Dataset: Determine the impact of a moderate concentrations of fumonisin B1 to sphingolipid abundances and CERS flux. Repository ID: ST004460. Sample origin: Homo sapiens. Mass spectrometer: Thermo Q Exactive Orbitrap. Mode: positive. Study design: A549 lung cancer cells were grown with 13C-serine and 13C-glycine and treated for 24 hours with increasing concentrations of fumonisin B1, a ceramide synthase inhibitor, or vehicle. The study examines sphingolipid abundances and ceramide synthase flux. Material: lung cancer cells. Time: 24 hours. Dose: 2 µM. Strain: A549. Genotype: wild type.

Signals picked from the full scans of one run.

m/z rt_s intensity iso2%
771.638 726 4.2e5 -
788.332 727 1.6e6 -
1562.104 727 1.1e6 83
712.608 727 1.0e6 -
781.593 727 9.2e5 -
806.570 727 4.8e5 -
731.606 727 3.1e5 -
1505.176 727 1.6e6 -
1518.088 727 1.6e6 -
1497.102 727 1.2e6 -
1931.411 727 6.7e5 -
1535.084 727 6.4e5 -
759.636 727 3.1e5 -
1562.199 728 1.2e6 -
1528.170 728 7.5e5 -
1479.158 728 7.5e5 -
341.305 728 6.3e5 -
1548.133 728 6.0e5 -
2283.661 728 5.5e5 -
949.284 728 5.3e5 -
2281.661 728 4.9e5 -
780.590 729 1.7e6 -
1508.099 729 1.3e6 -
1560.092 729 1.0e6 -
2306.661 729 7.1e5 -
1492.073 729 4.5e5 -
1482.089 729 4.2e5 -
1504.173 729 1.8e6 -
1585.198 729 1.3e6 -
886.633 729 1.3e6 -
1506.090 729 8.9e5 -
818.570 729 8.2e5 -
806.509 729 4.4e5 -
647.422 729 3.6e5 -
1647.214 730 8.3e5 -
1607.174 730 8.0e5 -
1559.087 730 5.1e5 -
715.547 730 5.1e5 -
597.524 730 5.0e5 -
1446.084 730 4.6e5 -
606.555 730 3.5e5 -
517.446 730 2.8e5 -
1526.146 730 6.9e5 -
1563.157 730 5.0e5 -
1612.220 730 4.9e5 -
1492.165 730 4.4e5 -
1545.205 730 2.2e5 -
1490.146 731 1.2e6 -
1480.167 731 7.4e5 -
559.518 731 7.4e5 -
1547.121 731 4.0e5 -
783.610 731 1.3e6 -
1543.153 731 1.3e6 -
1606.169 731 1.1e6 -
1604.159 731 9.5e5 -
799.544 731 3.9e5 -
1550.195 732 1.4e6 -
778.565 732 1.3e6 -
1494.182 732 7.8e5 70
678.544 732 5.9e5 -
1568.159 732 5.1e5 -
1493.175 732 4.1e5 -
1565.226 732 1.5e6 48
1530.187 732 1.3e6 -
1610.210 732 9.2e5 -
1508.146 732 7.4e5 -
1648.220 732 6.2e5 -
817.590 732 5.6e5 -
804.589 732 3.5e5 -
801.648 733 1.4e6 -
1553.227 733 1.2e6 46
1542.150 733 1.1e6 -
1539.209 733 1.0e6 -
1586.206 733 1.0e6 65
1499.216 733 7.6e5 -
1615.242 733 6.4e5 85
1502.107 733 6.3e5 -
793.570 733 6.1e5 -
1524.180 733 5.7e5 -
816.552 733 5.2e5 -
1566.133 733 4.5e5 -
1498.205 733 3.2e5 -
816.629 733 3.1e5 -
653.551 733 1.8e6 -
1513.141 733 1.1e6 -
806.606 733 8.7e5 -
754.537 733 7.7e5 -
1511.180 733 6.5e5 55
1558.259 733 6.3e5 -
1501.143 733 5.5e5 -
1512.953 733 5.4e5 -
536.166 733 3.9e5 -
1516.212 733 3.8e5 -
635.540 733 3.3e5 -
1472.100 734 1.6e6 -
765.563 734 1.1e6 -
822.628 734 5.2e5 -
586.528 734 5.1e5 -
1464.174 734 3.6e5 -
1460.098 734 3.2e5 -
790.573 734 2.7e5 -
828.642 734 1.4e6 -
1471.094 734 1.0e6 -
905.674 734 8.3e5 35
1556.201 734 8.1e5 -
1518.183 734 6.8e5 -
1434.092 734 6.8e5 -
1447.092 734 6.5e5 -
1592.246 734 5.9e5 -
1555.193 734 4.5e5 -
784.612 734 4.4e5 -
1536.138 734 4.4e5 -
1603.243 734 4.0e5 -
1531.190 735 1.5e6 -
1476.138 735 1.5e6 55
1488.137 735 1.5e6 -
1446.130 735 1.2e6 -
1439.123 735 1.0e6 60
1523.221 735 7.5e5 -
646.582 735 7.3e5 -
1527.157 735 5.4e5 -
850.573 735 4.9e5 -
782.547 735 4.2e5 -
1422.129 735 4.0e5 -
817.555 735 3.6e5 -
1481.172 735 1.5e6 51
1473.103 735 1.4e6 -
1539.156 735 1.1e6 -
1428.079 735 1.0e6 48
852.514 735 3.7e5 -
844.623 735 3.2e5 -
797.653 736 1.4e6 -
1512.137 736 1.0e6 -
364.261 736 9.6e5 -
339.289 736 7.8e5 -
1436.099 736 5.5e5 -
1446.090 736 5.5e5 -
1575.247 736 4.7e5 -
874.633 736 4.0e5 -
539.497 736 3.2e5 -
1532.197 736 1.3e6 -
1525.230 736 8.7e5 44
1520.200 736 8.0e5 -
835.488 736 7.0e5 -
885.618 736 6.7e5 -
1636.618 736 6.6e5 -
1619.593 736 6.5e5 -
489.416 736 5.5e5 -
574.535 736 3.7e5 -
334.186 736 2.8e5 -
827.664 737 1.6e6 -
1490.191 737 1.4e6 -
1454.096 737 1.2e6 70
802.576 737 8.1e5 -
1462.121 737 7.0e5 -
462.298 737 6.9e5 -
1757.542 737 6.5e5 -
696.651 737 6.4e5 -
503.431 737 6.1e5 -
563.576 737 5.9e5 -
1502.154 737 4.5e5 -
1496.147 737 3.7e5 -
506.442 737 3.2e5 -
849.634 737 1.6e6 -
808.622 737 6.6e5 -
1576.254 737 4.4e5 -
707.570 737 4.0e5 -
647.585 737 3.9e5 -
884.614 738 1.2e6 -
531.463 738 7.3e5 -
661.614 738 4.8e5 -
1558.216 738 1.7e6 37
563.540 738 1.1e6 -
1220.347 738 8.9e5 -
982.258 738 7.7e5 59
1496.958 738 4.9e5 -
840.587 738 4.0e5 -
1553.173 738 3.3e5 -
707.543 738 3.1e5 -
617.551 739 1.1e6 -
784.561 739 1.0e6 -
846.639 739 6.6e5 -
1478.096 739 6.4e5 -
780.553 739 6.4e5 -
1546.215 739 5.9e5 -
846.622 739 5.5e5 -
1503.156 739 4.8e5 -
429.089 739 4.5e5 -
651.145 739 3.9e5 -
1515.991 739 3.9e5 -
1522.164 740 9.3e5 -
371.315 740 6.3e5 -
793.555 740 6.0e5 -
779.569 740 1.8e6 -
850.634 740 1.6e6 -
1588.169 740 4.7e5 -
635.540 741 1.3e6 -
912.649 741 1.2e6 -
1750.627 741 8.7e5 -
847.642 741 4.3e5 -
1522.744 741 4.0e5 -
799.661 741 3.6e5 -
1733.601 741 9.1e5 -
1544.724 741 8.9e5 -
1574.210 741 8.3e5 -
1464.137 741 7.0e5 85
1474.159 741 5.5e5 -
1508.199 742 1.6e6 43
1409.054 742 1.6e6 43
735.610 742 1.4e6 -
1539.771 742 1.0e6 -
934.370 742 8.2e5 -
875.648 742 6.9e5 -
548.541 742 5.8e5 -
1486.118 742 5.6e5 -
1457.110 742 5.2e5 -
1546.117 742 5.0e5 99
887.664 742 4.5e5 -
1450.050 742 4.3e5 -
1755.581 742 4.2e5 -
1552.112 742 3.4e5 -
708.512 742 1.5e6 -
579.535 742 1.4e6 -
383.141 742 9.7e5 -
767.632 742 9.6e5 -
1491.157 742 8.2e5 -
1475.064 742 7.8e5 58
1558.742 742 7.3e5 -
1447.031 742 7.3e5 -
1553.787 742 7.0e5 -
1134.788 742 6.2e5 78
789.649 742 4.9e5 -
1433.050 742 4.6e5 -
1563.214 742 4.5e5 -
1463.065 742 4.0e5 -
327.078 743 1.8e6 -
701.410 743 1.7e6 -
587.540 743 1.6e6 -
1524.194 743 1.5e6 44
1549.135 743 5.0e5 -
726.698 743 4.9e5 -
1747.619 743 4.6e5 -
2088.501 743 4.2e5 -
496.246 743 3.1e5 -
1528.107 743 1.5e6 67
816.692 743 1.4e6 -
1538.153 743 9.6e5 -
1536.758 743 6.5e5 -
1383.955 743 6.0e5 -
793.703 743 5.7e5 -
1536.136 743 5.2e5 -
1547.172 743 4.8e5 -
1363.858 743 4.6e5 -
846.601 743 4.1e5 -
667.449 743 4.1e5 -
742.537 743 3.8e5 -
2005.378 744 1.7e6 -
1480.113 744 1.6e6 68
1325.901 744 1.5e6 43
800.558 744 1.3e6 -
1498.161 744 1.1e6 50
1435.069 744 9.5e5 -
807.635 744 6.7e5 -
1458.056 744 6.5e5 -
1502.089 744 5.2e5 -
694.497 744 5.1e5 -
523.472 744 1.4e6 -
1564.168 744 1.1e6 -
1415.008 744 1.0e6 65
816.588 744 1.0e6 -
1513.141 744 7.3e5 -
1546.263 744 6.1e5 -
1552.168 744 5.1e5 -
820.587 745 1.3e6 -
1277.356 745 1.2e6 73
1534.216 745 1.1e6 -
1526.094 745 8.8e5 -
361.274 745 8.1e5 -
1590.182 745 6.8e5 -
781.585 745 6.3e5 -
1483.122 745 6.0e5 -
484.282 745 5.9e5 -
844.622 745 4.9e5 -
2257.672 745 4.3e5 -
563.465 745 2.6e5 -
392.292 745 1.2e6 -
558.510 745 1.1e6 -
841.642 745 7.0e5 -
910.631 745 3.5e5 -
1194.888 746 1.7e6 33
1262.058 746 1.4e6 -
1522.118 746 1.3e6 -
860.615 746 1.2e6 -
1199.842 746 8.3e5 29
801.560 746 5.3e5 -
790.516 746 4.9e5 -
778.333 746 4.0e5 -
1284.038 746 3.3e5 -
621.593 746 1.4e6 -
784.622 746 1.1e6 -
580.594 746 8.3e5 -
1520.105 746 5.1e5 -
537.395 747 1.5e6 -
1473.046 747 4.7e5 -
1582.217 747 4.6e5 -
808.639 747 4.5e5 -
852.640 747 3.7e5 -
1468.114 747 2.5e5 -
1600.225 747 1.4e6 -
1552.217 747 1.1e6 -
1276.355 747 8.4e5 -
563.590 747 6.8e5 -
624.236 747 6.5e5 -
1508.164 747 5.6e5 -
1588.221 747 4.1e5 -
1562.149 747 3.7e5 -
876.650 748 5.3e5 -
551.551 748 4.3e5 -
1387.220 748 4.1e5 -
888.327 748 3.7e5 -
1624.225 748 2.9e5 -
938.664 748 2.6e5 -
1558.174 748 1.8e6 94
827.636 748 1.6e6 -
1584.236 748 1.2e6 -
1560.232 748 1.2e6 36
1518.178 748 4.6e5 -
800.108 748 4.3e5 -
1608.233 748 3.4e5 -
1572.192 748 3.2e5 -
1409.203 748 1.8e5 -
589.567 749 1.6e6 -
1627.246 749 1.3e6 -
1549.197 749 9.4e5 -
1557.165 749 7.8e5 -
1475.125 749 6.4e5 -
1573.265 749 3.0e5 88
1516.125 749 1.4e6 -
613.556 749 1.2e6 -
1525.138 749 1.2e6 -
392.191 749 8.7e5 -
815.663 749 7.0e5 -
320.171 750 1.7e6 -
1598.207 750 7.4e5 -
857.675 750 6.1e5 81
846.670 750 4.6e5 -
1532.160 750 3.1e5 -
1566.185 751 1.5e6 57
1556.162 751 9.1e5 -
1626.243 751 8.7e5 -
1548.195 751 7.4e5 -
1514.113 751 7.4e5 -
1586.202 751 5.8e5 -
1600.283 751 5.4e5 -
784.528 751 4.8e5 -
1564.221 751 4.4e5 -
738.542 751 3.0e5 -
1544.150 751 4.8e5 -
608.560 751 4.3e5 -
893.779 751 4.3e5 -
1193.915 751 4.1e5 -
601.487 751 3.3e5 -
1543.145 751 2.8e5 -
655.567 752 8.8e5 -
889.679 752 7.6e5 38
1628.253 752 5.9e5 -
637.556 752 5.1e5 -
1504.164 752 3.4e5 -
800.599 752 3.3e5 -
817.671 752 3.1e5 -
892.602 752 4.3e5 -
988.730 752 3.8e5 -
738.625 752 1.7e5 -
1521.157 753 8.0e5 -
1584.189 753 7.0e5 -
828.639 753 5.1e5 -
1599.279 753 4.9e5 -
736.577 753 4.0e5 -
1557.232 753 3.1e5 -
321.174 753 3.1e5 -
1652.255 753 2.6e5 -
612.183 753 2.3e5 -
770.558 753 1.7e6 -
818.568 753 3.8e5 -
1559.236 753 3.3e5 -
877.653 753 2.7e5 -
578.661 753 2.6e5 -
537.536 753 2.5e5 -
1555.190 753 2.3e5 -
791.537 753 2.0e5 -
1551.155 753 1.9e5 -
1561.195 754 1.4e6 46
802.349 754 8.7e5 -
334.186 754 2.6e5 -
1593.204 754 2.4e5 -
639.572 754 2.3e5 -
766.576 754 1.7e6 -
761.654 754 1.6e6 70
752.641 754 3.8e5 -
1582.177 754 3.2e5 -
